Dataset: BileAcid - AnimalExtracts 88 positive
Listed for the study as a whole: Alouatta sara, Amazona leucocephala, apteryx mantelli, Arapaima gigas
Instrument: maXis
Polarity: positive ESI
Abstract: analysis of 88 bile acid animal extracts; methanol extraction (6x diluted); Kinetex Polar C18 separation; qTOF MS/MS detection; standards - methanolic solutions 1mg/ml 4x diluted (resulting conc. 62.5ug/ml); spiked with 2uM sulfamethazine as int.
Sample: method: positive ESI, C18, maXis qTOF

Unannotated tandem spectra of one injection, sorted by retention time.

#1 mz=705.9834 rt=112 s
mz,intensity
251.0856,65
270.0391,57
461.9887,53
537.9993,70
602.0236,339
603.0012,83
622.0228,56
644.0120,999
645.0100,153
685.9698,56
705.9810,361

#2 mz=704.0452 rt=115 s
mz,intensity
164.9344,38
270.0398,45
582.0012,54
602.0308,256
612.9003,37
622.0240,63
644.0098,999
685.9820,65

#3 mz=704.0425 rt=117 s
mz,intensity
220.9082,44
352.0289,34
569.9934,34
582.0121,70
602.0215,212
622.0281,38
637.9598,36
639.9806,36
644.0147,999
645.0280,58
685.9482,43

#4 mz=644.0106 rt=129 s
mz,intensity
455.9941,51
541.9955,56
582.0165,62
602.0247,425
603.0201,47
639.9698,41
644.0126,999

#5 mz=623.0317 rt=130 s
mz,intensity
287.9472,43
289.9437,45
291.9377,36
331.9535,96
333.9484,46
351.9602,78
353.9547,38
373.9635,40
393.9700,197
413.9759,129
415.9716,128
455.9868,184
457.9815,51
475.9937,200
477.9892,362
478.9892,38
540.0054,937
541.0082,139
558.0161,311
623.0312,999

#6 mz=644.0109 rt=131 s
mz,intensity
223.9501,51
290.9262,42
338.9234,45
517.9988,39
538.0027,51
541.0009,41
582.0198,56
583.0096,52
588.2285,46
602.0225,578
603.0217,166
617.9674,60
641.4865,42
644.0089,999

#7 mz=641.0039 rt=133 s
mz,intensity
156.9997,58
479.7583,48
496.9698,48
518.0133,77
540.0113,118
542.0096,74
582.0193,54
602.0242,999
603.0247,140
617.9744,53
641.0106,247

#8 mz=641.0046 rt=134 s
mz,intensity
298.8521,54
314.3770,51
371.9705,62
455.9878,77
540.0261,57
581.7289,51
582.0059,55
602.0229,999
603.0316,194
604.0262,104

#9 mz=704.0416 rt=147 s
mz,intensity
316.1561,43
455.9931,46
582.0257,65
602.0175,160
603.0266,43
644.0145,999
645.0157,100
685.9740,102

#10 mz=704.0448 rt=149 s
mz,intensity
361.0379,45
371.9496,49
518.0013,50
579.8190,46
582.0218,54
588.5377,51
602.0339,273
603.0181,66
636.7626,43
644.0142,999
645.0208,127
685.9776,54

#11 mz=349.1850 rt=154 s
mz,intensity
100.9721,58
127.1150,58
256.9442,70
308.9030,51
349.1848,999

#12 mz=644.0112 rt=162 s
mz,intensity
192.9799,62
286.9789,53
351.9576,54
372.0056,52
415.9707,58
435.9859,54
455.9977,95
482.9191,55
517.9994,126
582.0114,110
602.0263,716
603.0336,82
604.0248,93
617.9857,70
644.0124,999

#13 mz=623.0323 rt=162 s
mz,intensity
287.9469,40
289.9435,67
331.9526,102
333.9492,40
351.9601,73
353.9550,50
393.9708,199
413.9769,127
415.9724,123
455.9890,181
457.9846,63
475.9936,204
477.9897,358
478.9918,42
540.0064,968
541.0094,112
558.0170,326
559.0202,42
623.0327,999

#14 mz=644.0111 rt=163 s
mz,intensity
256.1034,50
333.8030,50
415.9750,55
455.9739,70
504.2125,53
517.9988,121
519.9907,83
542.0029,53
566.9916,54
582.0078,107
602.0259,777
603.0288,57
617.9849,83
644.0048,999

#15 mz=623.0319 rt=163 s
mz,intensity
287.9473,38
289.9427,63
291.9379,38
331.9538,105
351.9615,85
353.9543,46
393.9702,208
413.9766,146
415.9723,133
455.9884,185
457.9842,57
475.9935,208
477.9890,361
478.9897,48
540.0060,955
541.0084,130
558.0170,324
623.0318,999

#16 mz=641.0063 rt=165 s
mz,intensity
268.9503,52
392.9871,48
518.0209,77
519.9965,70
582.0146,124
583.0142,72
602.0201,999
603.0249,192
641.0002,131

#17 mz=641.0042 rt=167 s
mz,intensity
250.9790,47
393.9741,49
512.7448,35
582.0157,91
602.0195,999
603.0310,143
637.9774,48
641.0051,154

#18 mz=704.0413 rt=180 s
mz,intensity
153.0086,52
517.9975,44
550.8561,50
602.0197,170
622.0301,54
644.0119,999
645.0034,119
698.0042,43

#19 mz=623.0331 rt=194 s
mz,intensity
289.9413,62
331.9539,104
351.9590,77
353.9550,45
373.9624,38
393.9704,195
395.9650,36
413.9762,131
415.9724,119
455.9863,169
457.9831,48
475.9928,195
477.9894,357
478.9891,42
540.0060,917
541.0092,112
558.0160,335
559.0204,39
623.0322,999

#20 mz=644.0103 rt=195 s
mz,intensity
101.9956,66
193.9992,43
200.9654,47
254.9074,41
268.8044,44
289.9451,42
319.9693,44
383.0393,56
401.8507,42
453.9979,47
455.9888,108
518.0156,78
540.0089,45
542.0096,51
561.9861,41
582.0397,50
602.0226,484
603.0325,81
622.0118,40
634.2617,48
637.9651,82
641.4968,53
644.0099,999

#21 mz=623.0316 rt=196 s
mz,intensity
269.9381,51
287.9460,43
289.9437,74
290.9280,41
291.9387,39
331.9538,118
351.9600,81
353.9565,51
373.9656,38
393.9712,209
413.9785,134
415.9738,156
455.9868,205
457.9843,59
475.9941,233
477.9898,389
478.9875,51
540.0077,990
541.0096,124
558.0167,325
623.0326,999

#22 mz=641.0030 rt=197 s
mz,intensity
318.0041,40
518.0065,101
538.0029,46
540.0228,61
558.5658,45
602.0200,999
603.0360,197
641.0018,89

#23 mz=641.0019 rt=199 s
mz,intensity
276.9309,45
311.9570,50
438.1446,44
505.9016,43
525.0574,44
540.0172,106
582.0330,110
602.0253,999
603.0234,146
619.9608,61
641.0109,193

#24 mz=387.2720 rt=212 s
mz,intensity
103.9910,44
135.0793,35
164.9141,36
173.1336,44
178.1186,233
193.1241,38
205.1301,999
206.1311,135
223.0754,41
251.0584,89
270.9837,46
292.8671,35
328.1613,35

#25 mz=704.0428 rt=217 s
mz,intensity
127.1221,41
137.0437,44
201.0789,43
523.2559,46
541.2785,42
602.0178,108
637.9649,41
644.0081,999
645.0162,150

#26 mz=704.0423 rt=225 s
mz,intensity
160.0421,40
239.1030,41
300.1262,40
314.1655,39
316.9694,39
567.9166,38
568.9195,44
580.9388,43
602.0213,65
622.0233,54
642.0142,39
644.0092,999
645.0065,160
646.0038,39
657.7153,40

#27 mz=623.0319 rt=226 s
mz,intensity
125.9927,38
287.9462,47
289.9428,63
331.9521,111
333.9497,40
351.9601,79
353.9560,44
393.9700,209
395.9667,40
413.9760,152
415.9708,144
455.9865,183
457.9817,67
475.9934,228
477.9892,367
478.9885,40
540.0053,999
541.0086,121
558.0154,329
559.0154,38
623.0316,983

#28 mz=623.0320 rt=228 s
mz,intensity
269.9391,39
287.9486,39
289.9433,65
291.9396,42
329.9561,40
331.9555,98
333.9489,46
351.9606,77
353.9559,47
393.9703,189
413.9774,125
415.9745,118
455.9888,205
457.9835,63
475.9944,200
477.9899,353
478.9907,54
540.0067,999
541.0112,111
558.0176,316
623.0323,979

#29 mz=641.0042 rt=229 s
mz,intensity
350.6531,63
533.7259,74
540.0220,74
542.2533,126
544.2589,74
582.0202,140
602.0223,999
603.0261,156
641.0075,117

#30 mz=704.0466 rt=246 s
mz,intensity
257.0575,54
358.1867,50
602.0283,148
644.0156,999
645.0110,245
685.9657,55

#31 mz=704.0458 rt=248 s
mz,intensity
176.9265,64
217.0484,55
245.9674,57
602.0133,192
644.0106,999
645.0166,123

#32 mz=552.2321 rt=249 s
mz,intensity
145.1071,58
148.0033,217
149.9989,47
153.1350,43
159.1203,70
183.1116,45
184.0685,58
199.1454,68
206.0639,58
237.1602,43
248.0973,43
253.1962,181
264.1023,42
271.2139,81
337.2545,73
338.2545,46
411.2259,45
414.2733,45
429.2456,71
462.2568,55
476.2476,63
484.2384,86
500.2113,149
502.2726,51
514.1857,98
516.1877,195
517.1775,61
518.2208,413
519.2253,67
534.2109,52
536.2350,999
537.2390,206
538.2527,56

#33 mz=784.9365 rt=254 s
mz,intensity
227.1481,21
337.2517,136
338.2593,23
395.2516,65
413.2629,89
414.2726,29
462.2668,774
463.2719,235
464.2655,85
465.2670,26
480.2764,287
481.2820,104
482.2776,29
484.2454,53
498.2885,241
499.2910,55
502.2607,68
516.2968,76
520.2720,190
521.2741,55
522.2752,25
538.2800,999
539.2828,270
540.2823,98
541.2753,23

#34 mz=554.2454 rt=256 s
mz,intensity
117.0725,14
126.0269,12
145.1025,15
148.0029,60
182.1909,13
184.0767,31
187.1449,14
204.0289,12
211.1509,20
248.0963,20
252.1898,11
253.1880,15
255.2046,17
359.2346,14
376.2860,17
395.2559,39
396.3065,16
413.2629,14
471.3020,12
473.3159,22
475.3398,149
476.3484,33
484.2451,56
485.2529,13
500.2125,35
502.2586,24
502.2892,39
503.2596,17
504.3151,16
518.2261,48
520.2599,18
520.3143,32
536.2387,205
537.2386,58
538.2858,26
554.2446,999

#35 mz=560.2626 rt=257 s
mz,intensity
126.0225,65
131.0847,70
145.1018,111
159.1128,73
161.1361,62
176.1573,62
184.1244,64
185.1319,94
199.1481,73
208.0621,100
211.1515,92
213.1673,60
225.1619,65
239.0741,58
241.1969,70
250.1070,82
252.1826,128
253.1958,336
254.1959,114
255.2116,144
256.2129,112
267.2109,59
272.2083,65
282.2311,56
351.3018,61
379.2994,155
408.2155,57
462.2647,118
471.3141,57
502.2858,54
503.2965,87
504.3157,249
505.3025,120
506.3136,58
558.2390,76
560.2626,999

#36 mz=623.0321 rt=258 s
mz,intensity
289.9437,61
331.9539,85
351.9600,68
353.9561,41
393.9704,193
413.9763,125
415.9736,106
455.9869,172
457.9826,56
475.9935,180
477.9893,348
478.9907,38
540.0059,902
541.0093,98
558.0168,292
559.0200,39
623.0317,999

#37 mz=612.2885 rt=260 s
mz,intensity
118.9930,9
148.0045,9
184.0753,14
256.0189,18
266.1675,20
477.2466,11
484.2445,9
487.2752,24
511.1837,9
534.1700,14
551.2216,10
554.2283,13
558.0237,10
558.2510,22
559.0258,14
560.2655,22
594.2806,82
595.2781,40
610.2600,20
612.2873,999

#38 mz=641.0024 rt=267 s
mz,intensity
184.0647,75
205.0734,71
518.0045,79
582.0013,76
602.0251,999
603.0229,214
622.0261,87
640.9979,251

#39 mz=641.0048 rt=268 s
mz,intensity
510.2898,152
562.0318,99
576.2202,112
602.0261,999
641.0072,214

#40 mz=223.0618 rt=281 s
mz,intensity
97.9691,599
128.0609,458
191.0031,548
204.1766,522
207.0303,664
209.0106,999
